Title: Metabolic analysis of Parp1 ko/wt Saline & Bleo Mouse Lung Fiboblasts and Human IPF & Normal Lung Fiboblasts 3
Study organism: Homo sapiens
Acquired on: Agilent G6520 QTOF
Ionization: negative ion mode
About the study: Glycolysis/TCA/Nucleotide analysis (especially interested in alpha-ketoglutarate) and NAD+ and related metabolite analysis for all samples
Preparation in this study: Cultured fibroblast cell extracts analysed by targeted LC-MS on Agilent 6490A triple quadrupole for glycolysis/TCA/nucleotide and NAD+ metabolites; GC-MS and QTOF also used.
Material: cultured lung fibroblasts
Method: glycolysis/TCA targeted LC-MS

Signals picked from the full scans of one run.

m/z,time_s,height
234.921,1261,1.1e3
284.845,1261,1.1e3
256.235,1262,1.3e3
984.006,1262,1.2e3
258.921,1262,7.4e2
339.029,1263,1.0e3
194.903,1264,1.2e3
193.055,1264,1.1e3
227.201,1264,7.5e2
230.913,1265,1.4e3
233.924,1265,1.2e3
170.905,1265,8.0e2
234.922,1266,1.2e3
136.892,1266,8.8e2
119.136,1267,1.1e3
135.030,1267,8.1e2
310.898,1268,9.0e2
121.031,1268,8.5e2
193.052,1269,1.2e3
364.887,1269,7.8e2
209.933,1269,7.7e2
134.932,1270,8.2e2
292.892,1271,1.3e3
188.902,1272,8.9e2
259.022,1272,7.6e2
487.283,1274,7.6e2
110.898,1275,1.2e3
171.134,1275,7.3e2
136.891,1276,1.6e3
339.028,1276,1.0e3
263.050,1276,9.6e2
233.922,1277,1.3e3
241.217,1277,1.1e3
285.099,1278,1.2e3
171.101,1278,9.4e2
250.978,1279,8.4e2
288.909,1280,1.5e3
229.011,1280,1.2e3
344.807,1280,7.7e2
281.247,1281,8.4e2
116.927,1281,7.6e2
339.030,1282,9.9e2
194.941,1282,9.3e2
286.838,1283,7.7e2
256.236,1284,1.4e3
128.035,1284,1.1e3
330.902,1284,1.0e3
1005.971,1284,8.7e2
327.014,1284,8.6e2
856.979,1284,7.0e2
274.050,1285,1.4e3
176.983,1285,9.2e2
208.072,1285,8.8e2
487.289,1285,8.2e2
135.030,1285,8.0e2
235.178,1286,8.2e2
968.000,1287,1.0e3
364.887,1287,8.4e2
292.891,1289,1.2e3
535.084,1291,2.9e3
982.306,1291,7.6e2
554.062,1292,1.2e3
171.103,1292,7.7e2
234.921,1293,1.1e3
143.106,1293,8.6e2
325.017,1295,1.6e3
470.253,1295,7.9e2
246.889,1296,2.4e3
176.045,1296,8.2e2
152.938,1298,8.3e2
119.136,1299,1.1e3
339.025,1299,8.6e2
306.853,1300,1.0e3
194.906,1300,8.9e2
487.285,1300,7.8e2
263.054,1300,7.5e2
310.897,1301,7.2e2
234.921,1302,1.3e3
171.136,1302,7.9e2
170.905,1303,7.6e2
176.983,1304,9.5e2
248.883,1305,1.4e3
258.920,1307,9.2e2
112.896,1308,8.0e2
116.969,1309,1.4e3
284.844,1309,8.2e2
110.898,1311,9.0e2
170.909,1311,7.3e2
248.045,1312,1.2e3
258.917,1312,9.3e2
330.910,1313,1.2e3
156.945,1313,1.1e3
285.096,1314,9.3e2
116.972,1315,8.8e2
984.000,1316,1.1e3
1080.005,1316,8.3e2
330.907,1317,1.2e3
230.914,1317,7.8e2
505.988,1318,1.5e3
270.879,1319,1.2e3
270.882,1320,1.1e3
248.043,1320,1.1e3
192.954,1321,1.6e3
250.979,1321,8.4e2
116.927,1322,8.5e2
339.029,1324,7.4e2
959.990,1325,2.1e3
233.921,1325,1.2e3
116.968,1325,1.1e3
129.091,1325,7.1e2
194.940,1326,9.1e2
193.052,1327,1.1e3
241.217,1327,9.1e2
250.974,1327,7.5e2
168.912,1328,1.2e3
230.915,1328,1.0e3
308.856,1328,8.7e2
1034.999,1329,7.1e2
259.021,1330,9.6e2
310.898,1330,8.7e2
119.135,1332,1.0e3
176.044,1335,1.1e3
171.101,1335,9.1e2
259.023,1335,8.7e2
256.234,1336,1.1e3
128.034,1336,1.0e3
288.911,1342,8.8e2
157.120,1343,1.3e3
192.957,1343,1.2e3
241.216,1344,8.8e2
959.980,1345,1.2e3
248.044,1345,1.1e3
209.934,1345,7.7e2
288.907,1346,1.2e3
270.932,1348,1.6e3
306.075,1349,1.5e3
119.135,1349,1.4e3
255.821,1349,8.1e2
312.904,1349,7.2e2
968.007,1351,9.4e2
248.970,1353,1.4e3
234.922,1353,1.3e3
170.907,1353,7.7e2
345.088,1354,8.7e2
259.023,1354,7.4e2
487.294,1354,7.0e2
174.954,1355,3.2e3
256.236,1356,1.4e3
248.882,1358,1.1e3
248.043,1358,8.0e2
230.913,1359,9.1e2
248.972,1360,1.1e3
209.931,1360,9.2e2
121.031,1360,7.0e2
192.956,1361,1.5e3
470.254,1361,8.1e2
306.857,1363,9.0e2
115.074,1363,9.0e2
227.200,1363,8.2e2
274.051,1364,1.2e3
171.101,1365,7.9e2
132.938,1367,1.6e3
755.983,1369,1.1e3
173.076,1369,7.1e2
285.099,1371,1.5e3
193.053,1371,1.2e3
248.044,1371,9.7e2
255.822,1374,9.1e2
230.916,1374,7.0e2
330.910,1375,1.1e3
339.032,1375,8.0e2
209.935,1376,1.0e3
558.061,1376,7.8e2
281.249,1378,8.4e2
288.911,1379,1.3e3
248.973,1379,1.2e3
186.974,1379,7.0e2
194.907,1382,9.2e2
263.050,1384,8.9e2
233.922,1385,1.3e3
285.096,1386,1.2e3
257.816,1388,8.4e2
281.247,1388,7.1e2
176.046,1389,1.3e3
116.970,1389,1.0e3
194.938,1390,8.6e2
209.932,1390,7.8e2
248.971,1391,1.3e3
284.266,1391,8.4e2
327.011,1391,7.5e2
270.929,1392,9.2e2
233.924,1394,1.1e3
258.920,1395,1.5e3
209.935,1395,7.9e2
306.075,1396,1.4e3
241.216,1396,9.7e2
1005.972,1396,8.0e2
248.972,1397,1.2e3
270.879,1397,1.1e3
261.056,1400,1.8e3
256.233,1402,8.7e2
248.884,1403,1.1e3
234.918,1403,1.1e3
119.135,1404,1.1e3
255.818,1405,7.0e2
284.269,1406,7.6e2
230.913,1407,8.3e2
330.907,1408,1.3e3
209.934,1408,9.9e2
171.103,1411,8.9e2
227.200,1412,7.3e2
283.261,1413,2.7e3
306.854,1414,9.5e2
129.089,1414,7.0e2
896.014,1416,1.2e3
193.053,1417,1.3e3
194.904,1418,1.2e3
234.921,1418,1.2e3
136.891,1420,1.5e3
248.885,1420,9.2e2
306.859,1420,8.3e2
174.956,1421,3.0e3
128.034,1423,1.2e3
248.042,1423,1.1e3
176.982,1423,9.0e2
270.879,1424,1.0e3
194.909,1425,1.2e3
284.267,1425,8.6e2
959.984,1426,1.9e3
230.912,1427,7.4e2
219.844,1427,7.1e2
310.900,1428,7.7e2
152.938,1428,7.7e2
325.017,1429,1.4e3
143.106,1429,9.5e2
168.914,1430,7.7e2
325.021,1430,7.3e2
270.932,1432,1.5e3
233.922,1432,1.0e3
310.897,1432,8.4e2
299.005,1432,7.1e2
308.851,1433,7.3e2
856.983,1434,8.0e2
116.969,1436,1.1e3
274.048,1436,8.2e2
336.896,1436,7.1e2
119.135,1437,1.4e3
156.988,1437,1.3e3
312.905,1437,9.8e2
171.134,1438,7.2e2
292.891,1439,1.4e3
255.820,1440,8.5e2
136.893,1442,1.1e3
982.297,1442,8.6e2
257.817,1442,8.0e2
263.048,1445,7.6e2
306.852,1446,7.9e2
330.911,1447,1.2e3
292.890,1448,1.6e3
193.053,1449,1.1e3
116.970,1451,8.5e2
173.076,1452,8.0e2
230.914,1452,7.6e2
192.902,1453,8.6e2
132.937,1454,1.1e3
92.927,1455,7.5e2
281.245,1456,7.0e2
186.971,1457,8.1e2
249.036,1458,2.6e3
306.076,1459,1.2e3
263.052,1459,9.9e2
194.905,1460,1.1e3
168.912,1460,8.3e2
248.974,1461,1.2e3
709.942,1462,1.5e3
755.987,1462,1.4e3
983.259,1462,1.1e3
1080.011,1462,1.1e3
796.022,1463,2.9e3
908.051,1463,2.7e3
1046.006,1463,2.6e3
780.026,1463,2.5e3
1008.001,1463,2.1e3
940.003,1463,1.9e3
281.247,1463,1.7e3
1005.974,1463,1.6e3
256.235,1463,1.6e3
1010.023,1463,1.5e3
171.136,1463,1.4e3
241.216,1463,1.2e3
171.101,1463,7.9e2
757.979,1463,7.4e2
223.017,1464,2.2e3
253.217,1464,1.9e3
725.535,1464,8.9e2
115.075,1464,7.7e2
345.084,1464,7.1e2
143.107,1464,7.0e2
336.897,1466,7.9e2
285.099,1467,1.6e3
310.900,1468,8.5e2
248.882,1468,7.2e2
306.858,1468,7.0e2
983.990,1469,9.0e2
270.933,1470,9.2e2
116.970,1471,1.1e3
256.237,1471,1.1e3
270.881,1472,9.2e2
263.053,1472,7.2e2
312.906,1473,7.6e2
984.009,1476,1.0e3
827.979,1476,9.1e2
325.015,1476,8.8e2
234.921,1478,1.2e3
274.049,1478,9.8e2
116.928,1478,8.2e2
261.057,1479,1.6e3
270.930,1479,9.9e2
116.967,1479,9.0e2
152.937,1479,7.2e2
230.917,1481,7.6e2
119.136,1483,1.1e3
209.933,1483,8.8e2
258.920,1484,1.4e3
176.044,1484,1.4e3
116.970,1485,1.1e3
312.908,1486,8.6e2
285.098,1489,1.5e3
274.051,1490,9.9e2
155.946,1491,1.6e3
246.888,1491,1.3e3
755.986,1492,7.9e2
306.074,1494,1.3e3
248.042,1496,9.6e2
171.099,1497,8.8e2
156.944,1499,1.5e3
208.070,1499,9.8e2
192.956,1500,1.0e3
330.914,1501,1.1e3
312.906,1501,9.7e2
234.922,1502,1.1e3
176.042,1504,1.2e3
263.052,1507,7.4e2
194.905,1509,1.5e3
983.997,1509,1.1e3
234.920,1511,1.1e3
288.908,1519,1.5e3
173.077,1519,7.6e2
984.006,1520,1.1e3
1005.967,1520,7.9e2
285.098,1521,1.6e3
143.106,1524,7.5e2
248.971,1525,1.2e3
177.037,1526,7.3e2
330.910,1528,9.0e2
209.933,1531,9.2e2
253.018,1531,7.9e2
157.120,1532,1.2e3
248.041,1532,9.1e2
959.978,1533,1.1e3
306.076,1534,9.8e2
270.879,1534,8.9e2
233.926,1535,1.2e3
192.959,1537,1.0e3
128.034,1538,1.3e3
186.974,1538,8.2e2
258.920,1539,1.5e3
241.216,1539,7.9e2
968.000,1540,1.2e3
208.070,1540,1.1e3
132.938,1540,8.2e2
1010.022,1540,7.9e2
284.268,1540,7.4e2
119.135,1541,1.1e3
194.911,1542,1.0e3
312.907,1544,9.0e2
156.944,1547,1.2e3
192.956,1548,7.8e2
336.898,1550,7.4e2
306.074,1552,1.1e3
192.904,1552,7.1e2
325.018,1553,9.8e2
285.094,1554,1.3e3
984.019,1555,7.8e2
325.014,1556,9.4e2
256.235,1559,1.3e3
984.004,1559,9.6e2
263.055,1559,7.8e2
227.199,1559,7.1e2
1042.035,1560,7.9e2
194.906,1561,1.6e3
310.900,1561,8.3e2
248.041,1561,7.3e2
312.907,1562,9.1e2
288.908,1563,1.6e3
312.904,1563,8.4e2
998.021,1564,1.3e3
806.232,1564,7.9e2
171.101,1565,7.5e2
209.933,1570,1.2e3
